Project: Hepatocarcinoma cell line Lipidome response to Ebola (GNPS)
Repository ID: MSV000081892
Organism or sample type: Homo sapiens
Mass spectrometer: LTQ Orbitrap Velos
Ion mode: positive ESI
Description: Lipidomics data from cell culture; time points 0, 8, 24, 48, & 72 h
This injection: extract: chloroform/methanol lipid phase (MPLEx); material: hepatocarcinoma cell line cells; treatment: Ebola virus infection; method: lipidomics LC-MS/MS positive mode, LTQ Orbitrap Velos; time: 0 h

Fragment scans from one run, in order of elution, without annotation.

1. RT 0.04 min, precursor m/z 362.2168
95.1240: 0.080; 97.1351: 0.135; 99.1198: 0.182; 109.1401: 0.076; 111.0640: 0.066; 113.0587: 0.217;
115.0312: 0.104; 117.1018: 0.021; 123.0990: 0.068; 127.0913: 0.022; 141.1612: 0.048; 153.1501: 0.051;
157.1453: 0.149; 169.2009: 0.030; 179.1700: 0.041; 181.1735: 0.032; 191.1071: 0.021; 215.1484: 0.064;
232.2799: 0.055; 243.3035: 0.026; 247.1406: 0.019; 273.0474: 0.029; 285.1915: 0.061; 288.1170: 0.026;
292.1588: 0.024; 301.2499: 0.033; 311.2118: 0.061; 315.2549: 0.021; 316.1182: 0.019; 326.1865: 0.021;
327.1894: 0.086; 343.3908: 0.052; 344.2879: 0.200; 345.1418: 1.000; 345.8387: 0.033; 347.2836: 0.028

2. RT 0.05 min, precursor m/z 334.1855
95.1174: 0.123; 99.1376: 0.125; 101.1207: 0.327; 109.0329: 0.212; 113.1184: 0.238; 123.1369: 0.080;
124.1395: 0.038; 125.1312: 0.038; 131.0535: 0.043; 141.0782: 0.069; 143.0544: 0.051; 149.0776: 0.169;
155.1611: 0.062; 157.1275: 0.182; 167.0638: 0.136; 169.1489: 0.272; 170.9977: 0.208; 181.1765: 0.049;
203.1618: 0.037; 204.1474: 0.044; 207.2561: 0.042; 215.1279: 0.061; 225.1834: 0.043; 229.1030: 0.039;
231.1439: 0.042; 242.9809: 0.093; 246.1385: 0.039; 256.2531: 0.038; 257.1817: 0.049; 271.3284: 0.037;
276.1731: 0.055; 292.2864: 0.050; 298.3529: 0.093; 299.1366: 0.232; 316.2924: 0.469; 317.2436: 1.000

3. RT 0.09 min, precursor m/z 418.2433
100.0878: 0.054; 137.0479: 0.049; 181.1874: 0.069; 193.1098: 0.059; 227.1832: 0.070; 249.2093: 0.076;
257.1916: 0.044; 271.2371: 0.092; 275.2248: 0.073; 277.2447: 0.051; 283.2706: 0.041; 289.0088: 0.094;
291.3094: 0.042; 293.2955: 0.074; 301.1930: 0.064; 317.2759: 0.045; 321.1164: 0.067; 329.2013: 0.043;
331.1860: 0.094; 341.2637: 0.077; 342.3211: 0.061; 345.1974: 0.073; 347.2996: 0.057; 359.3183: 0.146;
361.2863: 0.139; 363.3198: 0.085; 373.4174: 0.125; 374.3342: 0.046; 375.4112: 0.120; 377.3489: 0.107;
383.4555: 0.164; 384.2829: 0.145; 391.3221: 0.077; 400.2930: 0.046; 401.3607: 1.000; 402.3141: 0.463

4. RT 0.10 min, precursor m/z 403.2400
123.1303: 0.138; 181.1173: 0.054; 183.1043: 0.048; 197.1357: 0.045; 211.1992: 0.056; 239.2816: 0.043;
243.1145: 0.055; 251.2810: 0.049; 255.2182: 0.152; 257.1915: 0.054; 259.2474: 0.065; 271.2790: 0.153;
273.2167: 0.044; 274.9186: 0.092; 281.2098: 0.043; 283.2722: 0.099; 285.0597: 0.045; 299.2925: 0.079;
305.0679: 0.061; 309.1254: 0.053; 313.2610: 0.069; 324.8463: 0.050; 325.9809: 0.062; 329.2798: 0.193;
339.2268: 0.053; 340.1408: 0.064; 343.1934: 0.160; 345.1969: 0.091; 352.6624: 0.042; 357.3132: 0.168;
358.3321: 0.064; 359.2625: 0.143; 361.2186: 0.049; 366.4359: 0.134; 385.2581: 1.000; 386.2256: 0.685

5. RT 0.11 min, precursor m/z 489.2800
137.1467: 0.062; 169.1512: 0.083; 211.1765: 0.083; 255.1145: 0.079; 259.2554: 0.044; 268.9898: 0.071;
270.1970: 0.043; 271.2767: 0.068; 283.2783: 0.065; 299.2552: 0.043; 303.2705: 0.068; 329.1274: 0.074;
341.2333: 0.050; 357.2094: 0.045; 359.2352: 0.207; 369.2262: 0.084; 371.0975: 0.071; 385.2251: 0.051;
389.2733: 0.055; 391.2377: 0.145; 401.2269: 0.157; 412.4498: 0.091; 415.1231: 0.143; 417.4442: 0.045;
425.3164: 0.046; 429.4079: 0.166; 430.5192: 0.046; 431.2116: 0.130; 443.3868: 0.074; 445.2746: 0.060;
453.2377: 0.101; 454.1998: 0.222; 470.3484: 0.145; 471.2970: 1.000; 472.3536: 0.573; 480.8848: 0.485

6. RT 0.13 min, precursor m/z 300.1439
97.1028: 0.015; 111.0795: 0.017; 113.0584: 0.037; 128.0632: 0.013; 137.0111: 0.021; 139.0377: 0.020;
155.0990: 0.016; 167.1222: 0.029; 169.0871: 0.073; 171.1774: 0.026; 173.2183: 0.027; 184.0736: 0.020;
195.1874: 0.016; 196.0984: 0.028; 199.1260: 0.024; 201.2198: 0.015; 212.2304: 0.050; 222.2462: 0.024;
223.1991: 0.015; 225.0677: 0.056; 237.1766: 0.081; 240.2440: 0.034; 241.1869: 0.039; 242.1604: 0.013;
247.0952: 0.018; 252.2653: 0.013; 254.2003: 0.123; 255.3089: 0.054; 258.1908: 0.025; 259.0319: 0.014;
264.1956: 0.046; 265.1974: 0.131; 266.3031: 0.014; 281.2903: 0.041; 282.2867: 0.483; 283.1689: 1.000

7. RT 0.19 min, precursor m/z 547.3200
123.0214: 0.116; 137.1226: 0.093; 179.1710: 0.117; 181.0584: 0.098; 195.1031: 0.090; 211.0790: 0.103;
215.2547: 0.097; 295.0065: 0.145; 303.0997: 0.101; 307.2506: 0.101; 313.2570: 0.120; 332.9065: 0.094;
341.3048: 0.089; 357.2244: 0.091; 359.3079: 0.194; 361.1647: 0.105; 373.2722: 0.104; 379.2947: 0.111;
399.2183: 0.134; 401.1914: 0.105; 415.1001: 0.121; 417.2508: 0.812; 427.3047: 0.134; 449.2182: 0.124;
459.2296: 0.184; 470.4052: 0.156; 473.4071: 0.203; 487.3550: 0.176; 489.3582: 0.338; 501.5342: 0.100;
503.3678: 0.134; 511.4703: 0.129; 512.3094: 0.172; 528.5797: 0.267; 529.4437: 1.000; 530.4241: 0.653

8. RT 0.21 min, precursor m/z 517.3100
122.9383: 0.127; 195.0517: 0.109; 197.0328: 0.105; 210.9793: 0.115; 235.0818: 0.090; 237.2678: 0.089;
251.2274: 0.106; 255.1674: 0.227; 271.1524: 0.129; 283.1541: 0.140; 285.0714: 0.211; 313.3576: 0.157;
325.2712: 0.089; 327.2068: 0.254; 329.1398: 0.130; 343.3502: 0.105; 355.3154: 0.096; 369.2397: 0.129;
375.3820: 0.109; 385.2390: 0.191; 387.3050: 0.361; 397.2468: 0.181; 407.2048: 0.098; 429.2389: 0.168;
440.3809: 0.161; 441.2847: 0.231; 443.3316: 0.154; 445.1807: 0.144; 457.3299: 0.256; 459.3282: 0.248;
473.2997: 0.119; 481.3386: 0.132; 482.3354: 0.455; 483.3453: 0.208; 499.2202: 1.000; 500.2956: 0.630

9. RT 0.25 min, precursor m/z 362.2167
99.0447: 0.225; 111.1454: 0.095; 113.1439: 0.188; 115.0836: 0.106; 121.1013: 0.031; 123.1360: 0.135;
127.1261: 0.031; 131.1305: 0.040; 133.1594: 0.036; 137.1300: 0.032; 139.0757: 0.032; 153.0069: 0.031;
157.1410: 0.177; 171.1358: 0.019; 181.1854: 0.052; 187.1048: 0.029; 203.1181: 0.020; 211.1792: 0.022;
215.1218: 0.032; 232.1517: 0.062; 236.1299: 0.017; 271.2300: 0.033; 285.1976: 0.022; 287.2095: 0.041;
295.2848: 0.031; 299.2026: 0.053; 300.2293: 0.024; 302.2433: 0.037; 304.2067: 0.025; 311.2338: 0.033;
315.3414: 0.022; 316.1607: 0.026; 327.2726: 0.052; 343.1154: 0.019; 344.2911: 0.251; 345.2039: 1.000

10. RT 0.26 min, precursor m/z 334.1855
73.1023: 0.091; 97.0600: 0.384; 99.1167: 0.262; 100.9916: 0.553; 109.0815: 0.105; 111.0700: 0.102;
113.0785: 0.215; 115.0896: 0.251; 123.1277: 0.240; 125.0047: 0.071; 127.1110: 0.100; 129.0493: 0.081;
139.1215: 0.151; 141.1643: 0.132; 148.9639: 0.343; 155.0462: 0.110; 157.1827: 0.257; 167.0867: 0.288;
169.2160: 0.264; 171.1366: 0.297; 178.1391: 0.094; 181.0858: 0.071; 187.0539: 0.098; 195.2284: 0.110;
204.2490: 0.140; 215.1207: 0.086; 225.0992: 0.096; 227.1945: 0.106; 240.9404: 0.121; 271.2079: 0.129;
274.3044: 0.232; 276.3050: 0.110; 288.2216: 0.101; 299.2718: 0.261; 316.1836: 0.529; 317.1224: 1.000

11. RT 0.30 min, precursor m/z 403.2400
123.0970: 0.164; 155.1629: 0.067; 181.1549: 0.115; 183.1640: 0.087; 184.1935: 0.071; 197.1231: 0.113;
205.1794: 0.056; 211.1671: 0.048; 215.1554: 0.053; 231.2094: 0.048; 249.2607: 0.066; 255.0929: 0.104;
266.2767: 0.050; 271.2608: 0.083; 273.2285: 0.049; 275.2861: 0.052; 283.2551: 0.274; 285.2965: 0.065;
287.1585: 0.057; 297.2367: 0.054; 305.0237: 0.048; 315.3474: 0.106; 321.3038: 0.097; 327.3083: 0.097;
329.3305: 0.167; 340.2780: 0.077; 343.1959: 0.351; 345.2711: 0.073; 357.3160: 0.224; 358.4316: 0.079;
361.3297: 0.112; 367.3527: 0.228; 368.2606: 0.256; 384.3357: 0.229; 385.3083: 0.944; 386.3452: 1.000

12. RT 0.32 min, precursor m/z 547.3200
123.1314: 0.089; 138.0147: 0.077; 181.1149: 0.104; 211.1737: 0.091; 255.2458: 0.082; 269.0955: 0.086;
283.2101: 0.086; 284.8716: 0.113; 289.2230: 0.077; 291.2457: 0.069; 303.2159: 0.086; 305.1534: 0.069;
345.2636: 0.082; 353.1953: 0.084; 357.2112: 0.107; 359.2690: 0.072; 361.2768: 0.120; 415.3027: 0.081;
417.2134: 0.603; 427.2735: 0.099; 445.0335: 0.085; 449.0337: 0.146; 459.1975: 0.137; 470.3353: 0.108;
473.3528: 0.186; 485.3428: 0.091; 487.3202: 0.253; 489.3980: 0.155; 494.3991: 0.152; 503.4404: 0.145;
511.5552: 0.318; 512.3915: 0.379; 515.2619: 0.146; 528.3152: 0.178; 529.3396: 1.000; 530.2711: 0.694
